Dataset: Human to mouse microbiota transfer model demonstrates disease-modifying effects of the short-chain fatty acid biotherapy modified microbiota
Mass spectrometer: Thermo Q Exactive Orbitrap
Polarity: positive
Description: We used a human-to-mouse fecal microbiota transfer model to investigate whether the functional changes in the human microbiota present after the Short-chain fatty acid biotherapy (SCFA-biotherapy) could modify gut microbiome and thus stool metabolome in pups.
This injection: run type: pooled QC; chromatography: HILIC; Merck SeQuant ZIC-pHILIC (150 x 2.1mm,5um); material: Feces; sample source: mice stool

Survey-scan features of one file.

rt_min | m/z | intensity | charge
4.87 | 444.2594 | 2.4e6 | 1
4.87 | 336.1935 | 2.4e6 | -
4.87 | 325.2009 | 2.1e6 | -
4.87 | 338.1735 | 2.0e6 | -
4.87 | 366.2032 | 1.8e6 | -
4.87 | 367.2104 | 1.7e6 | -
4.87 | 373.1999 | 1.6e6 | -
4.87 | 484.3023 | 1.5e6 | -
4.87 | 249.1855 | 1.4e6 | -
4.87 | 219.1385 | 1.3e6 | -
4.87 | 285.1820 | 1.2e6 | -
4.87 | 605.3398 | 1.2e6 | -
4.87 | 451.2090 | 1.1e6 | -
4.87 | 611.2663 | 1.1e6 | -
4.87 | 412.3062 | 1.1e6 | -
4.87 | 346.2344 | 1.1e6 | -
4.87 | 257.1753 | 1.1e6 | -
4.88 | 263.1419 | 5.6e6 | 1
4.88 | 302.2088 | 3.6e6 | 1
4.88 | 332.2193 | 3.4e6 | -
4.88 | 227.1283 | 2.7e6 | -
4.88 | 334.1779 | 2.5e6 | -
4.88 | 328.2236 | 2.2e6 | -
4.88 | 271.1663 | 2.0e6 | -
4.88 | 325.1765 | 1.9e6 | -
4.88 | 444.2130 | 1.9e6 | -
4.88 | 415.2200 | 1.9e6 | -
4.88 | 535.2762 | 1.8e6 | 1
4.88 | 397.1997 | 1.8e6 | -
4.88 | 343.2116 | 1.8e6 | -
4.88 | 307.1905 | 1.7e6 | -
4.88 | 324.1927 | 1.6e6 | -
4.88 | 305.1500 | 1.4e6 | -
4.88 | 410.1647 | 1.4e6 | -
4.88 | 409.2217 | 1.4e6 | -
4.88 | 437.1929 | 1.4e6 | -
4.88 | 351.1919 | 1.4e6 | -
4.88 | 300.1805 | 1.3e6 | -
4.88 | 360.1939 | 1.3e6 | -
4.88 | 299.1608 | 1.3e6 | -
4.88 | 309.1816 | 1.3e6 | -
4.88 | 522.2478 | 1.3e6 | -
4.88 | 275.1858 | 1.2e6 | -
4.88 | 380.2181 | 1.2e6 | -
4.88 | 237.1489 | 1.1e6 | -
4.88 | 348.1938 | 1.1e6 | -
4.88 | 288.1801 | 1.1e6 | -
4.88 | 181.0864 | 1.0e6 | -
4.90 | 467.2506 | 4.4e6 | 1
4.90 | 359.2288 | 3.2e6 | -
4.90 | 425.2392 | 3.1e6 | -
4.90 | 389.1717 | 2.3e6 | -
4.90 | 360.2372 | 2.0e6 | -
4.90 | 347.1611 | 1.9e6 | -
4.90 | 479.2517 | 1.6e6 | -
4.90 | 442.1989 | 1.4e6 | -
4.90 | 507.2828 | 1.3e6 | -
4.90 | 409.1976 | 1.2e6 | -
4.90 | 367.1870 | 1.1e6 | -
4.90 | 407.1821 | 1.1e6 | -
4.90 | 267.1594 | 1.0e6 | -
4.91 | 378.2492 | 3.6e6 | -
4.91 | 326.1734 | 3.1e6 | -
4.91 | 452.2394 | 2.7e6 | -
4.91 | 392.2171 | 2.4e6 | -
4.91 | 479.2142 | 2.2e6 | -
4.91 | 416.1715 | 2.1e6 | -
4.91 | 340.1882 | 1.9e6 | -
4.91 | 307.1665 | 1.9e6 | -
4.91 | 518.2623 | 1.8e6 | -
4.91 | 453.2384 | 1.8e6 | -
4.91 | 431.2165 | 1.8e6 | -
4.91 | 244.2017 | 1.7e6 | -
4.91 | 298.1476 | 1.6e6 | -
4.91 | 275.1610 | 1.6e6 | -
4.91 | 289.1783 | 1.4e6 | -
4.91 | 381.1668 | 1.4e6 | -
4.91 | 379.1874 | 1.3e6 | -
4.91 | 495.2457 | 1.3e6 | -
4.91 | 417.1719 | 1.2e6 | -
4.91 | 361.2207 | 1.2e6 | -
4.91 | 245.1502 | 1.2e6 | -
4.91 | 273.1697 | 1.1e6 | -
4.91 | 331.1301 | 1.0e6 | -
4.93 | 369.1656 | 3.0e6 | -
4.93 | 209.1180 | 1.9e6 | -
4.93 | 423.1787 | 1.4e6 | -
4.93 | 317.1726 | 1.2e6 | -
4.93 | 380.1715 | 1.2e6 | -
4.93 | 432.2145 | 1.1e6 | -
4.94 | 358.1985 | 3.2e6 | -
4.94 | 321.1448 | 2.5e6 | -
4.94 | 322.1776 | 2.4e6 | -
4.94 | 232.0974 | 2.4e6 | -
4.94 | 408.2131 | 2.2e6 | -
4.94 | 318.1672 | 2.1e6 | -
4.94 | 296.1618 | 2.0e6 | -
4.94 | 344.1833 | 2.0e6 | -
4.94 | 389.2035 | 1.9e6 | -
4.94 | 245.1389 | 1.8e6 | -
4.94 | 257.1501 | 1.7e6 | -
4.94 | 363.2379 | 1.6e6 | -
4.94 | 255.1594 | 1.4e6 | -
4.94 | 394.1972 | 1.4e6 | -
4.94 | 450.2250 | 1.3e6 | -
4.94 | 319.1415 | 1.0e6 | -
4.96 | 395.1814 | 2.6e6 | -
4.96 | 269.1507 | 2.4e6 | -
4.96 | 395.3004 | 1.3e6 | -
4.96 | 421.2086 | 1.1e6 | -
4.96 | 335.1256 | 1.0e6 | -
4.97 | 325.1391 | 2.2e6 | -
4.97 | 283.1288 | 1.8e6 | -
4.97 | 348.1447 | 1.8e6 | -
4.97 | 361.1405 | 1.5e6 | -
4.97 | 435.2237 | 1.5e6 | -
4.97 | 288.1926 | 1.3e6 | -
4.97 | 419.1844 | 1.3e6 | -
4.97 | 246.1238 | 1.1e6 | -
4.97 | 303.1925 | 1.1e6 | -
4.99 | 450.1763 | 2.8e6 | -
4.99 | 222.1130 | 2.4e6 | -
4.99 | 378.1542 | 1.5e6 | -
4.99 | 393.1672 | 1.4e6 | -
4.99 | 442.3170 | 1.3e6 | -
4.99 | 332.1499 | 1.1e6 | -
4.99 | 291.1463 | 1.0e6 | -
5.00 | 355.1870 | 5.4e6 | 1
5.00 | 239.1393 | 4.5e6 | -
5.00 | 295.1657 | 4.4e6 | -
5.00 | 400.1389 | 4.0e6 | 1
5.00 | 350.1551 | 2.7e6 | -
5.00 | 320.1625 | 1.7e6 | -
5.00 | 365.1715 | 1.6e6 | -
5.00 | 240.0692 | 1.6e6 | -
5.00 | 333.1446 | 1.5e6 | -
5.00 | 402.2108 | 1.4e6 | -
5.00 | 314.1725 | 1.4e6 | -
5.00 | 345.1454 | 1.2e6 | -
5.00 | 375.1560 | 1.1e6 | -
5.00 | 247.1544 | 1.1e6 | -
5.02 | 210.1130 | 3.9e6 | -
5.02 | 306.1336 | 2.9e6 | -
5.02 | 188.1287 | 2.7e6 | -
5.02 | 249.1265 | 2.3e6 | -
5.02 | 337.1766 | 2.1e6 | -
5.02 | 363.1552 | 1.9e6 | -
5.02 | 376.1396 | 1.6e6 | -
5.02 | 409.1643 | 1.5e6 | -
5.02 | 406.1501 | 1.1e6 | -
5.02 | 352.1752 | 1.1e6 | -
5.03 | 658.1983 | 2.0e6 | -
5.03 | 394.1502 | 1.8e6 | -
5.03 | 329.1146 | 1.1e6 | -
5.05 | 506.2800 | 3.3e6 | -
5.05 | 304.2124 | 2.0e6 | -
5.05 | 276.1810 | 1.8e6 | -
5.05 | 432.1663 | 1.5e6 | -
5.05 | 318.2036 | 1.4e6 | -
5.05 | 329.1512 | 1.0e6 | -
5.06 | 297.1813 | 2.3e6 | -
5.06 | 320.1129 | 1.7e6 | -
5.06 | 232.1548 | 1.5e6 | -
5.06 | 381.1175 | 1.5e6 | -
5.06 | 482.3285 | 1.4e6 | -
5.06 | 422.1828 | 1.3e6 | -
5.06 | 343.1876 | 1.1e6 | -
5.06 | 326.2081 | 1.1e6 | -
5.06 | 405.1677 | 1.0e6 | -
5.08 | 323.1602 | 2.8e6 | -
5.08 | 353.1708 | 2.4e6 | -
5.08 | 382.1508 | 1.6e6 | -
5.08 | 261.1452 | 1.5e6 | -
5.08 | 420.1662 | 1.3e6 | -
5.08 | 274.1766 | 1.1e6 | -
5.08 | 442.1672 | 1.1e6 | -
5.09 | 300.1569 | 1.3e6 | -
5.09 | 411.1913 | 1.3e6 | -
5.09 | 217.1076 | 1.3e6 | -
5.11 | 217.1549 | 4.5e6 | -
5.11 | 195.1232 | 2.0e6 | -
5.11 | 367.1502 | 1.8e6 | -
5.11 | 408.3118 | 1.6e6 | -
5.11 | 273.1235 | 1.5e6 | -
5.11 | 427.2191 | 1.2e6 | -
5.11 | 377.2670 | 1.1e6 | -
5.11 | 488.3745 | 1.1e6 | -
5.14 | 285.1453 | 1.2e6 | -
5.14 | 381.1396 | 1.1e6 | -
5.15 | 309.1581 | 1.5e6 | -
5.15 | 125.0364 | 1.5e6 | -
5.15 | 396.1294 | 1.1e6 | -
5.15 | 455.2970 | 1.1e6 | -
5.17 | 448.2208 | 1.6e6 | -
5.17 | 253.1436 | 1.2e6 | -
5.17 | 229.1819 | 1.1e6 | -
5.17 | 312.1590 | 1.1e6 | -
5.19 | 377.1708 | 3.1e6 | -
5.19 | 338.1600 | 1.3e6 | -
5.20 | 310.2744 | 1.6e6 | -
